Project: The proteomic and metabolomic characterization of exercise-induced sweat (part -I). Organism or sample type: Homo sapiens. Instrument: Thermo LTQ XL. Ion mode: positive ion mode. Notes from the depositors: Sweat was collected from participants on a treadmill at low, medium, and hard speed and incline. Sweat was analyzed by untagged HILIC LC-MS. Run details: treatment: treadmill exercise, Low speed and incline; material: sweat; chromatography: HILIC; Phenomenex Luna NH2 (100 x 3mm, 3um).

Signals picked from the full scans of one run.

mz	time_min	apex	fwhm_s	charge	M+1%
116.070	8.01	2.3e5	23	-	-
86.096	8.08	1.5e5	1	-	-
86.096	8.11	1.4e5	6	-	-
72.080	8.14	1.7e5	2	-	-
116.070	8.17	2.0e5	7	-	-
90.091	8.17	1.5e5	3	-	-
124.086	8.18	1.5e5	1	-	-
90.055	8.20	1.7e5	3	-	-
151.035	8.21	1.4e6	9	-	-
153.032	8.21	1.9e5	8	-	-
110.008	8.21	1.6e5	1	-	-
86.096	8.22	1.5e5	1	-	-
124.086	8.22	1.4e5	3	-	-
110.008	8.25	1.9e5	4	-	-
116.070	8.26	1.5e5	3	-	-
86.096	8.29	1.9e5	2	-	-
75.100	8.30	2.4e5	2	-	-
186.866	8.33	2.3e5	2	-	-
116.070	8.35	1.8e5	3	-	-
87.091	8.37	2.0e5	15	-	-
86.096	8.40	1.6e5	5	-	-
72.081	8.40	1.6e5	6	-	-
186.876	8.42	2.3e5	1	-	-
116.070	8.44	1.6e5	6	-	-
124.087	8.44	1.3e5	3	-	-
186.878	8.49	2.0e5	1	-	-
86.096	8.52	1.5e5	8	-	-
90.091	8.52	1.3e5	2	-	-
186.867	8.54	1.8e5	2	-	-
186.869	8.59	2.4e5	2	-	-
90.091	8.60	1.4e5	2	-	-
116.070	8.60	1.7e5	5	-	-
90.091	8.65	1.9e5	3	-	-
86.096	8.66	1.7e5	3	-	-
124.086	8.69	1.3e5	1	-	-
116.070	8.69	1.7e5	5	-	-
90.091	8.71	1.7e5	2	-	-
87.091	8.71	2.2e5	17	-	-
186.867	8.71	2.4e5	2	-	-
116.070	8.77	1.6e5	4	-	-
90.055	8.79	2.0e5	21	-	-
86.096	8.79	1.5e5	4	-	-
195.122	8.80	2.8e5	7	-	-
75.100	8.81	2.8e5	24	-	-
90.055	8.83	1.9e5	11	-	-
186.872	8.85	1.9e5	2	-	-
90.091	8.87	1.7e5	4	-	-
116.070	8.88	1.3e5	1	-	-
116.070	8.94	1.7e5	6	-	-
75.100	8.95	2.4e5	7	-	-
186.875	8.96	2.4e5	2	-	-
86.096	8.96	2.0e5	2	-	-
186.856	8.99	1.5e5	2	-	-
90.091	9.01	1.5e5	1	-	-
186.873	9.02	2.4e5	2	-	-
87.091	9.06	2.1e5	15	-	-
90.055	9.07	1.9e5	4	-	-
116.070	9.07	1.7e5	7	-	-
72.081	9.07	1.5e5	1	-	-
90.091	9.08	1.7e5	3	-	-
186.878	9.10	2.4e5	3	-	-
86.096	9.10	1.4e5	4	-	-
87.091	9.16	2.3e5	4	-	-
86.096	9.18	1.5e5	1	-	-
90.055	9.18	1.4e5	1	-	-
72.080	9.18	1.4e5	1	-	-
87.091	9.20	2.3e5	1	-	-
90.054	9.20	1.9e5	1	-	-
75.100	9.21	1.8e5	6	-	-
72.081	9.22	1.3e5	2	-	-
186.866	9.22	2.2e5	2	-	-
73.075	9.22	1.6e5	2	-	-
90.091	9.23	2.1e5	2	-	-
90.055	9.25	2.3e5	6	-	-
186.877	9.26	1.9e5	1	-	-
116.070	9.30	2.3e5	3	-	-
75.099	9.32	1.7e5	7	-	-
90.091	9.33	1.8e5	1	-	-
186.869	9.35	2.3e5	1	-	-
90.055	9.36	1.7e5	3	-	-
87.091	9.37	2.0e5	9	-	-
186.875	9.41	1.9e5	3	-	-
124.087	9.42	1.5e5	2	-	-
86.096	9.46	1.4e5	1	-	-
90.091	9.47	1.3e5	2	-	-
90.055	9.49	2.4e5	8	-	-
186.862	9.49	2.1e5	1	-	-
87.092	9.51	1.8e5	1	-	-
116.070	9.52	1.4e5	1	-	-
90.091	9.54	1.9e5	3	-	-
86.096	9.58	1.5e5	1	-	-
116.070	9.59	2.2e5	6	-	-
74.096	9.61	3.9e6	298	-	-
86.096	9.64	2.1e5	2	-	-
195.122	9.64	1.6e5	1	-	-
75.100	9.66	1.9e5	12	-	-
87.091	9.67	2.0e5	13	-	-
86.096	9.68	1.6e5	3	-	-
186.871	9.69	2.2e5	1	-	-
90.091	9.69	1.4e5	1	-	-
